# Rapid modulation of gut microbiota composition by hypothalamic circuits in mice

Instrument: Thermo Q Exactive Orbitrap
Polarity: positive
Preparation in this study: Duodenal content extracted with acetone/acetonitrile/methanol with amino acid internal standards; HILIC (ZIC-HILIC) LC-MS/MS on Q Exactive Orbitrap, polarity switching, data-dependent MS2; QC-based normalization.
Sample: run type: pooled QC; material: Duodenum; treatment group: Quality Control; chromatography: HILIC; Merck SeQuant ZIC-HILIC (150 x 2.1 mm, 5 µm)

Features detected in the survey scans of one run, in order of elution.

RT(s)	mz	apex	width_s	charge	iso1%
1507	79.9898	5.0e5	45	-	-
1507	94.0525	4.1e5	42	-	-
1507	218.9810	4.0e4	173	-	-
1507	95.0633	4.0e4	38	-	-
1507	362.8988	2.8e4	132	-	-
1507	183.9651	2.7e4	93	-	-
1510	83.0691	2.5e4	38	-	-
1513	104.0706	8.3e5	26	-	-
1513	130.1590	7.6e5	13	-	-
1513	76.0394	4.1e5	32	-	-
1513	81.0424	9.1e4	32	-	-
1513	110.0269	2.7e4	38	-	-
1513	188.1281	2.6e4	38	-	-
1513	165.1121	2.1e4	109	-	-
1516	88.0757	6.8e5	22	-	-
1516	201.9909	7.7e4	247	-	-
1516	81.0252	4.7e4	64	-	-
1516	393.2968	2.1e4	45	-	-
1519	226.9360	5.2e4	202	-	-
1519	438.3205	2.1e4	26	-	-
1523	130.1590	7.6e5	51	-	-
1526	82.0527	6.0e4	58	-	-
1526	95.0634	4.2e4	45	-	-
1526	81.0647	4.2e4	87	-	-
1526	103.0947	2.1e4	26	-	-
1529	141.1134	3.5e5	16	-	-
1532	114.0704	7.2e4	90	-	-
1532	424.3050	2.7e4	189	-	-
1535	192.0766	2.9e4	74	-	-
1535	301.8846	2.7e4	180	-	-
1535	124.0393	2.1e4	64	-	-
1535	295.2263	2.0e4	26	-	-
1535	251.1850	2.0e4	67	-	-
1539	76.0394	3.9e5	26	-	-
1539	250.9723	3.4e4	231	-	-
1539	152.0585	3.2e4	84	-	-
1539	213.1232	2.7e4	55	-	-
1539	112.0393	2.2e4	19	-	-
1539	164.9299	2.0e4	51	-	-
1539	326.3048	2.0e4	35	-	-
1542	197.0007	4.8e5	717	1	6
1542	224.0115	2.1e5	212	-	-
1542	180.9897	1.3e5	170	-	-
1542	83.0811	1.3e5	16	-	-
1542	141.9581	9.1e4	228	-	-
1542	154.9901	7.7e4	186	-	-
1542	195.0055	4.2e4	64	-	-
1542	157.0058	2.8e4	13	-	-
1551	88.0757	6.2e5	13	-	-
1551	79.9898	4.3e5	13	-	-
1551	141.1134	3.8e5	96	-	-
1551	96.0637	3.6e5	61	-	-
1551	132.0032	2.2e4	80	-	-
1551	104.0369	2.2e4	39	-	-
1551	156.1019	2.1e4	32	-	-
1555	116.0706	8.2e5	26	-	-
1555	135.0916	2.1e4	74	-	-
1558	134.9664	3.0e4	176	-	-
1561	82.0481	7.3e5	26	-	-
1561	88.0757	6.0e5	29	-	-
1561	114.0705	7.3e4	19	-	-
1561	171.9928	2.9e4	183	-	-
1561	114.0991	2.5e4	135	-	-
1564	79.9897	4.4e5	13	-	-
1564	76.0393	3.6e5	22	-	-
1567	114.0623	6.9e4	80	-	-
1567	224.8921	3.5e4	183	-	-
1567	145.1083	2.5e4	42	-	-
1567	276.8626	2.1e4	22	-	-
1567	75.0571	2.1e4	77	-	-
1571	130.0862	8.9e5	13	-	-
1571	79.0291	5.6e5	119	-	-
1571	94.0525	4.7e5	45	-	-
1571	108.0682	4.6e5	35	-	-
1571	67.0418	4.0e5	51	-	-
1571	83.0577	3.9e5	39	-	-
1571	192.9444	3.8e5	250	-	-
1571	72.0809	2.9e5	109	-	-
1571	199.9752	2.5e5	237	-	-
1571	60.0810	2.2e5	39	-	-
1571	61.0399	2.1e5	84	-	-
1571	83.0805	1.6e5	32	-	-
1571	241.0016	1.5e5	250	-	-
1571	277.9217	1.0e5	189	-	-
1571	293.8955	7.0e4	99	-	-
1571	82.0527	6.8e4	48	-	-
1571	96.0574	5.7e4	116	-	-
1571	114.0624	5.6e4	80	-	-
1571	252.8997	2.8e4	131	-	-
1571	310.3099	2.6e4	99	-	-
1571	190.1072	2.2e4	45	-	-
1571	196.0968	2.1e4	26	-	-
1571	183.9650	2.1e4	35	-	-
1574	154.0974	3.1e4	243	-	-
1574	137.1073	2.6e4	93	-	-
1574	134.0447	2.2e4	35	-	-
1580	104.0706	1.0e6	48	-	-
1580	116.0706	1.0e6	16	-	-
1580	76.0394	6.4e5	19	-	-
1580	83.0803	9.0e4	19	-	-
